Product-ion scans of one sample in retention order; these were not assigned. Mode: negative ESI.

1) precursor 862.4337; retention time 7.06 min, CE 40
strong (>30%): 862.432 196.894 78.957
medium (5-30%): 844.422 802.391 518.198 283.265 279.232 255.233 241.013 180.899 179.892 152.995 141.959 115.919 114.948 99.924 96.968
weak (<5%): 435.125 391.227 284.267 280.236 196.037 116.927

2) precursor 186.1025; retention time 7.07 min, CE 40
strong (>30%): 186.103
medium (5-30%): 170.071
weak (<5%): 145.077 114.029 90.858 57.030

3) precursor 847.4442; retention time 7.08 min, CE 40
strong (>30%): 847.444 196.895 78.958
medium (5-30%): 708.961 461.145 281.251 273.026 255.233 180.899 179.891 152.995 116.927 115.920 99.924
weak (<5%): 769.813 75.049

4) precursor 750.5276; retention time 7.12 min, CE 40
strong (>30%): 750.529 690.567 78.957
medium (5-30%): 283.255 282.251 281.249 256.237 255.233 168.042 152.994
weak (<5%): 257.240

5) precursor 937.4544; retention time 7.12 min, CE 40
strong (>30%): 581.217 78.957
medium (5-30%): 845.454 610.377 553.217 537.233 449.135 379.794 282.255 281.250 270.969 196.037 168.883 167.149 164.940 91.949

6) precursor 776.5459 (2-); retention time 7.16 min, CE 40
strong (>30%): 776.550 716.526 255.233 253.217
medium (5-30%): 465.320 329.241 328.236 327.233 284.247 283.243

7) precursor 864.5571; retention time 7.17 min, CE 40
strong (>30%): 864.562 804.557 327.234 269.249 78.958
medium (5-30%): 494.324 285.269 284.268 283.267 283.240 280.237 279.233 241.013 224.068 168.043 152.994 96.968 80.962
weak (<5%): 675.344 347.790 318.086 232.812 168.131 162.110 119.980 90.113

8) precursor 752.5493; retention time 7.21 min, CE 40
strong (>30%): 752.553 281.249 255.233
medium (5-30%): 718.120 469.885 274.247 180.969 158.026 97.889 78.957 56.053

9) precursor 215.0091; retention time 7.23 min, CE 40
strong (>30%): 215.010
medium (5-30%): 194.987 144.008 116.994
weak (<5%): 195.006 166.991 130.993 128.994 101.077 97.119 89.002

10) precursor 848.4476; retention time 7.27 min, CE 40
strong (>30%): 327.233 283.267 78.957
medium (5-30%): 816.522 747.501 538.317 479.299 453.084 437.275 419.260 300.837 283.238 196.895 179.891 152.995 122.984 115.920
weak (<5%): 404.817 284.967 232.798 229.195 201.819 116.927 101.856

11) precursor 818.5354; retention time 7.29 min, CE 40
strong (>30%): 818.541 329.249 327.234 283.266 78.957
medium (5-30%): 702.710 649.463 625.411 419.914 371.711 281.249 186.774 161.841 97.109

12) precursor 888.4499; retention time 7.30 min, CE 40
strong (>30%): 888.445 281.248 196.895 179.891 78.957
medium (5-30%): 870.448 828.410 821.368 727.767 558.883 544.215 482.398 237.237 152.995 115.919 114.948 99.924 98.948

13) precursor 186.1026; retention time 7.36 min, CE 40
strong (>30%): 186.103
medium (5-30%): 170.072 142.897
weak (<5%): 166.991 156.998 145.076 125.096 116.994 99.924 75.875

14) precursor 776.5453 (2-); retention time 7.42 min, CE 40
strong (>30%): 776.545 716.526 255.233 253.218
medium (5-30%): 343.824 327.235 324.985 295.926 282.251 266.251 243.067 189.097 188.152 168.041 113.152
weak (<5%): 240.609 212.299

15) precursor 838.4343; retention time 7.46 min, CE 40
strong (>30%): 838.431 196.895 78.957
medium (5-30%): 820.424 778.567 778.390 751.524 736.498 518.200 420.264 329.242 328.237 327.232 303.234 284.268 283.266 255.233 253.284 204.923 180.899 179.891 152.994 115.919 114.948 99.924
weak (<5%): 395.050 141.959 96.968

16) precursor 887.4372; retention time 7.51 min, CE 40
strong (>30%): 78.958
medium (5-30%): 795.420 675.720 603.202 585.685 555.203 527.202 511.214 330.077 308.243 196.038 140.011 94.021 75.017

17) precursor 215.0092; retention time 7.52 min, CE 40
strong (>30%): 215.010
medium (5-30%): 194.987 166.992 144.008 116.994
weak (<5%): 195.006 175.001 154.994 130.993 128.994 126.999

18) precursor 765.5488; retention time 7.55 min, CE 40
strong (>30%): 330.253 329.249 303.233 256.237 255.233 78.958
medium (5-30%): 705.529 453.282 452.278 304.237 282.252 281.247 242.221 241.218 196.037 140.010 59.012
weak (<5%): 285.257 122.000

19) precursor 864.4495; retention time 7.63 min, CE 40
strong (>30%): 864.446 804.554 327.233 269.249 78.958
medium (5-30%): 846.440 827.020 804.699 804.412 643.011 544.218 503.940 494.326 396.446 303.232 283.244 281.249 255.235 204.924 196.894 179.892 152.995 141.959 127.875 115.919 99.924 64.054
weak (<5%): 76.928

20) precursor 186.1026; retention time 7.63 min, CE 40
strong (>30%): 186.103
medium (5-30%): 170.071 166.991 145.075 116.995
weak (<5%): 158.892 92.994

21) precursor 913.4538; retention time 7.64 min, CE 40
strong (>30%): 78.957
medium (5-30%): 821.444 603.203 581.221 555.202 537.231 527.203 478.291 381.779 288.977 281.249 270.968 255.234 196.038 194.023 155.902 140.010
weak (<5%): 187.892

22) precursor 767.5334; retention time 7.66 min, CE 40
strong (>30%): 767.537 305.239 304.236 303.232 282.252 281.248 78.957
medium (5-30%): 656.089 306.244 283.255 256.237 140.011 101.931 95.067

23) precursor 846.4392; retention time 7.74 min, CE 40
strong (>30%): 846.438 502.206 196.894 179.891 99.924 78.958
medium (5-30%): 828.432 786.399 713.928 635.776 520.215 519.195 418.718 375.234 329.291 288.754 239.239 194.878 180.899 161.871 141.959 115.919 114.948

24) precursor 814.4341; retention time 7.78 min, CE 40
strong (>30%): 814.433 327.234 255.233 196.894 78.957
medium (5-30%): 754.394 746.511 568.926 477.981 307.265 283.241 279.234 179.891 152.995 141.959 115.919 114.948 99.924

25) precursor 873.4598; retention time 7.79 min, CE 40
strong (>30%): 873.462 196.894 179.891 115.919 78.958
medium (5-30%): 855.464 594.296 283.264 248.204 180.899 152.995 116.927 115.912 99.924 64.910

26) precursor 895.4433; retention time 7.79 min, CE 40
strong (>30%): 539.206 78.958
medium (5-30%): 803.437 511.210 495.220 493.202 491.191 437.287 436.283 207.969 187.891 170.889 155.051 139.907
weak (<5%): 110.989

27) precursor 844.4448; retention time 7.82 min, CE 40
strong (>30%): 844.440 194.900 78.957
medium (5-30%): 826.433 784.403 779.923 500.210 419.258 306.988 300.697 283.267 239.239 177.898 172.005 152.994 139.964 125.970 113.925 110.067 97.930 96.959 58.909

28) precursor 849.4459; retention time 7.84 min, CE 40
strong (>30%): 78.958
medium (5-30%): 831.437 789.396 762.520 505.209 504.208 503.203 451.282 434.277 433.275 328.237 327.234 298.283 297.280 283.266 240.243 239.240 198.893 197.896 196.894 180.892 179.892 152.995 99.925 96.968
weak (<5%): 798.866 520.200 100.925

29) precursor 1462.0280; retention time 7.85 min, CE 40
strong (>30%): 746.515 714.509 327.234 279.233 255.233
medium (5-30%): 436.284 283.243 140.010
weak (<5%): 196.038

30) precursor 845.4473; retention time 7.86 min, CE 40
strong (>30%): 845.453 194.900 78.958
medium (5-30%): 785.409 619.900 518.215 501.213 500.205 437.286 277.085 276.851 177.896 113.925 97.930 76.031 61.987

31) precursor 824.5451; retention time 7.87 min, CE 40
strong (>30%): 824.549 303.233 283.265 78.958
medium (5-30%): 152.995

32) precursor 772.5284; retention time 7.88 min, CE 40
strong (>30%): 772.531 327.233 283.244 78.958
medium (5-30%): 572.961 462.298 444.288 329.249 215.192 196.037 140.011

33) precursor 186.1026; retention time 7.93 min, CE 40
strong (>30%): 186.103
medium (5-30%): 170.071 162.794 125.096 116.994

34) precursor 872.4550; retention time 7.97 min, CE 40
strong (>30%): 872.455 196.895 179.892 99.924 78.958
medium (5-30%): 854.447 812.412 546.225 544.215 528.219 401.247 265.255 219.923 180.900 178.883 177.912 141.959 116.927 115.919 114.948
weak (<5%): 462.299

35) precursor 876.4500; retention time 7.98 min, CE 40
strong (>30%): 876.452 269.248 196.894 78.958
medium (5-30%): 858.443 853.183 842.551 816.409 550.226 532.214 531.078 208.051 179.891 152.995 141.959 115.919 99.925

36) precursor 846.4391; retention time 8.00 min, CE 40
strong (>30%): 846.439 196.894 179.891 99.924 78.958
medium (5-30%): 828.428 786.397 520.214 502.204 375.232 239.238 180.899 141.959 115.919 114.948
weak (<5%): 459.159 177.912 116.927

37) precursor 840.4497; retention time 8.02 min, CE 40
strong (>30%): 780.556 303.233 269.248 78.958
medium (5-30%): 840.452 780.410 494.324 281.249 279.233 224.069 196.895 179.891 168.042 152.995 99.924 59.012
weak (<5%): 141.959 115.919

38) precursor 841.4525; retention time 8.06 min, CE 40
strong (>30%): 841.451 781.558 304.236 303.233 270.253 269.249 78.958
medium (5-30%): 823.437 781.695 781.415 780.565 495.338 494.326 328.237 282.253 281.248 279.233 224.068 197.895 196.895 179.891 168.042 152.995 141.959 115.919 99.924 79.986 64.974

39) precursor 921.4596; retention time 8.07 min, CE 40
strong (>30%): 565.224 78.957
medium (5-30%): 829.449 576.335 537.227 535.208 517.206 462.300 272.790 188.900 187.891 155.901 101.991 65.033
weak (<5%): 65.967

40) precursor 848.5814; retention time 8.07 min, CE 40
strong (>30%): 788.564 327.233 297.280 78.957
medium (5-30%): 830.434 788.411 777.078 761.514 504.206 503.209 451.284 433.272 283.269 283.242 239.240 197.894 196.895 179.891 152.995 115.919 101.964 99.924
weak (<5%): 68.096

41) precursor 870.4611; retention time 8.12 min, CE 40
strong (>30%): 870.464 194.900 177.897 78.958
medium (5-30%): 866.408 852.459 810.419 781.259 526.226 401.250 399.237 357.808 265.254 178.904 152.995 139.965 125.161 119.133 114.933 113.925 97.930 96.959

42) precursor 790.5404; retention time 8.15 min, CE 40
strong (>30%): 790.545 730.539 329.249 303.234 281.248 267.234 255.234 78.957
medium (5-30%): 363.715 356.954 327.233 307.264 168.041 137.830 127.136 68.880

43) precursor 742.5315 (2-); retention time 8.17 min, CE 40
strong (>30%): 742.533 282.251 281.244 280.236 279.233
medium (5-30%): 283.255 255.232 140.010
weak (<5%): 888.273 581.720 560.187 480.305 479.296

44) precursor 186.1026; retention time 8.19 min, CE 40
strong (>30%): 186.103
medium (5-30%): 170.072 99.925
weak (<5%): 172.843 158.892 145.076 116.994

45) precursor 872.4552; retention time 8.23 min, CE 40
strong (>30%): 872.455 528.219 196.894 99.924 78.957
medium (5-30%): 854.446 812.411 546.228 401.248 265.255 180.899 179.891 141.959 115.919 114.948
weak (<5%): 526.204 116.927

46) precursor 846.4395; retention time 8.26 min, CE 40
strong (>30%): 846.446 196.894 78.957
medium (5-30%): 840.451 828.440 502.206 203.112 179.891 139.083 115.920 60.940

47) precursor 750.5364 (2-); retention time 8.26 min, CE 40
strong (>30%): 750.537
medium (5-30%): 440.305 439.304 329.240 328.237 327.234 284.246 283.242 140.010
weak (<5%): 1139.876 918.173 652.870 464.320 440.854 438.299 421.292 378.252 376.135 285.250 230.201 140.304

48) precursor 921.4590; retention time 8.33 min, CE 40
strong (>30%): 565.224 78.958
medium (5-30%): 859.671 829.451 788.082 537.230 535.211 521.234 463.302 424.364 384.192 191.988 187.892

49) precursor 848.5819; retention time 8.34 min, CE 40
strong (>30%): 788.559 327.234 78.957
medium (5-30%): 788.418 761.520 504.220 478.329 433.270 385.352 377.249 335.305 297.280 283.244 247.941 219.149 196.894 179.891 152.995 117.117 115.919 99.924

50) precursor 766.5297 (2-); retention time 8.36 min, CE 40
strong (>30%): 766.535 307.264
medium (5-30%): 330.254 303.223 302.221 301.217 285.271 284.267 283.264 279.233 256.237 140.011
weak (<5%): 331.255 329.249 258.231 255.234 196.037

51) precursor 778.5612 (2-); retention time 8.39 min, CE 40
strong (>30%): 718.541 329.249 255.233
weak (<5%): 466.333

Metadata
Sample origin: Mus musculus
Acquired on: Thermo Q Exactive Plus Orbitrap
Sample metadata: method: negative ion mode, reversed phase C18; genotype: Fgf21 floxed control (wild type); treatment: sham surgery (control); material: heart; time: 2 weeks post-surgery; chromatography: Reversed phase; ACQUITY UPLC CSH C18 (100 x 2.1mm,1.7um)
Dataset: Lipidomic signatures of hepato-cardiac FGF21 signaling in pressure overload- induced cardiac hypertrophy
